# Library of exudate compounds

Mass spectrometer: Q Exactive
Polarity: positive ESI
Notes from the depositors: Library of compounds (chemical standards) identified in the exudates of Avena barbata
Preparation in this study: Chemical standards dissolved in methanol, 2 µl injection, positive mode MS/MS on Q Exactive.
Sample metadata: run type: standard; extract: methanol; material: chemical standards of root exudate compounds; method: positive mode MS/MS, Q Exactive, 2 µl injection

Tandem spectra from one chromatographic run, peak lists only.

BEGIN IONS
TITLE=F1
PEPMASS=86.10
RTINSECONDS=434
53.003 36
69.071 6
70.041 4
86.097 100
END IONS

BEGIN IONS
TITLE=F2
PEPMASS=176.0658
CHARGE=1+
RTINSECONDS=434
53.070 1
88.022 2
116.973 2
118.087 43
130.033 1
132.037 2
149.024 25
151.985 1
152.969 1
176.066 100
END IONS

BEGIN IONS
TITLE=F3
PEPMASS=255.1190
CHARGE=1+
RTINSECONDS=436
86.097 5
119.019 3
186.098 6
214.093 43
215.096 5
232.104 100
233.106 13
255.120 2
END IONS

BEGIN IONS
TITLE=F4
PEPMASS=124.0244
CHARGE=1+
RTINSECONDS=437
101.009 11
111.021 2
119.020 100
120.020 9
END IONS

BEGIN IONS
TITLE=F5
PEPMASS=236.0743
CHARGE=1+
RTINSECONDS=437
57.071 4
101.060 4
131.962 4
149.972 5
154.978 51
172.082 16
172.988 47
179.107 12
195.956 5
212.898 16
213.109 15
218.110 4
231.120 25
236.075 100
END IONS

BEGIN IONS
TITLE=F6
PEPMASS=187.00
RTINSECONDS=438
83.086 11
88.023 96
104.993 100
105.049 2
121.017 2
142.069 5
END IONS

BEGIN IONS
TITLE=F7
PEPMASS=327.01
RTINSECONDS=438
98.985 100
174.993 74
251.001 31
261.031 2
303.055 4
303.177 16
304.179 8
327.010 5
END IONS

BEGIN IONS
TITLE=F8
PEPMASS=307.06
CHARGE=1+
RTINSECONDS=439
219.175 12
220.179 3
225.009 3
243.021 12
261.031 100
262.033 17
267.028 5
284.047 12
END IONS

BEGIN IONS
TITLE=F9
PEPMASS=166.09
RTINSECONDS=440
101.009 6
119.020 38
120.020 10
120.081 20
121.017 7
124.025 10
137.030 10
138.031 3
142.035 100
143.037 39
144.033 27
160.046 17
161.047 7
162.043 4
END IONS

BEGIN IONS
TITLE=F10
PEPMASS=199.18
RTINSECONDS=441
69.071 3
74.097 29
98.976 4
100.077 9
111.117 3
116.973 15
116.986 5
131.996 11
134.997 4
152.970 4
157.975 30
175.986 100
176.988 4
199.181 30
END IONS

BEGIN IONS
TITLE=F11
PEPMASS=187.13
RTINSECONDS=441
83.087 7
88.022 74
104.993 64
121.017 2
142.069 5
187.127 100
END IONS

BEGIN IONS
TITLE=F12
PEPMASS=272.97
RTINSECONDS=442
59.062 20
82.930 4
91.965 5
97.102 4
123.830 4
192.040 8
194.232 5
203.033 100
214.093 30
232.104 64
249.084 19
272.970 67
END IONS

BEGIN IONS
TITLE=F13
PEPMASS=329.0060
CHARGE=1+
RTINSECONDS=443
98.985 100
104.993 47
174.993 39
176.066 33
176.990 17
247.005 53
248.007 6
251.000 7
252.998 16
329.008 4
END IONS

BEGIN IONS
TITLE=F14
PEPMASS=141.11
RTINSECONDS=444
58.066 9
71.061 6
74.097 5
85.077 45
98.072 21
98.976 24
101.009 11
112.088 89
116.987 28
119.020 100
124.025 7
134.997 21
136.000 5
137.030 33
END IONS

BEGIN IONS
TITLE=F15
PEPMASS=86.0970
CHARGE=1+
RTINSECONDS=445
53.003 35
69.071 3
70.066 2
86.097 100
END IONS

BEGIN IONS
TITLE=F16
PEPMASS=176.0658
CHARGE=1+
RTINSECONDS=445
88.022 1
116.973 1
118.087 15
130.033 2
132.037 2
149.024 13
152.970 1
157.976 1
176.067 100
END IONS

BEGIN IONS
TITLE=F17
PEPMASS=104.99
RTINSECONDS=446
58.066 100
59.033 9
60.082 11
64.033 10
70.066 64
88.077 82
89.084 9
END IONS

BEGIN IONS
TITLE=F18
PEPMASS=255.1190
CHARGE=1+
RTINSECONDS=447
86.097 6
119.020 3
186.098 6
214.093 43
215.095 4
232.104 100
233.106 15
255.119 3
END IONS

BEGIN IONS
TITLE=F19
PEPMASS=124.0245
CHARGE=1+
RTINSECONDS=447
101.009 12
119.020 100
120.020 10
END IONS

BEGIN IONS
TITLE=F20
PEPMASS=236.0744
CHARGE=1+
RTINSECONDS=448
59.050 7
101.060 5
131.962 10
149.972 6
154.978 94
172.083 21
172.989 86
179.107 7
189.882 9
195.954 8
212.898 26
213.109 11
231.120 32
236.075 100
END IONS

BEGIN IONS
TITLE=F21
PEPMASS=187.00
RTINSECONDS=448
83.087 9
88.022 86
104.993 100
105.049 4
142.069 4
END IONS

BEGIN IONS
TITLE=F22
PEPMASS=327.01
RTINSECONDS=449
98.985 100
174.993 73
251.001 32
304.053 3
327.014 6
END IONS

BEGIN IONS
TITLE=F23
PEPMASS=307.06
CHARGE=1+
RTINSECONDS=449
219.175 9
220.179 2
225.009 3
243.021 13
244.022 2
261.031 100
262.033 18
284.047 12
285.049 3
END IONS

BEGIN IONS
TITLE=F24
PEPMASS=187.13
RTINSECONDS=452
83.086 8
88.022 74
104.993 81
142.069 4
187.127 100
END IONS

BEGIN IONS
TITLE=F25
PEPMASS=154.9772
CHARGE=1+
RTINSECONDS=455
69.962 7
95.061 32
113.952 3
131.962 63
149.973 100
154.978 8
END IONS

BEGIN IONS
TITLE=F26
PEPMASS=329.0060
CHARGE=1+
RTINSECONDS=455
98.985 100
104.993 38
174.993 32
176.990 16
247.005 37
248.007 4
251.000 5
252.998 14
329.007 5
END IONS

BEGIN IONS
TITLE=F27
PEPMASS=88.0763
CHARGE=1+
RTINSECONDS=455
55.055 1
70.066 24
72.045 7
72.082 21
88.077 100
END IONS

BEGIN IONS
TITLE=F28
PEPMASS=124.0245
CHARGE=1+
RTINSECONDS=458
101.009 11
111.021 2
119.020 100
120.020 9
END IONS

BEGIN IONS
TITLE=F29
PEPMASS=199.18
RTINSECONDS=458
69.071 2
74.097 35
98.976 6
100.076 12
111.117 4
116.973 14
116.986 6
131.996 12
134.997 5
152.970 4
157.975 32
175.986 100
176.988 5
199.181 38
END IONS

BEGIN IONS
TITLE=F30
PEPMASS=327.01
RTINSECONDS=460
98.985 73
174.039 100
174.993 53
175.043 71
176.044 9
251.001 21
327.013 3
END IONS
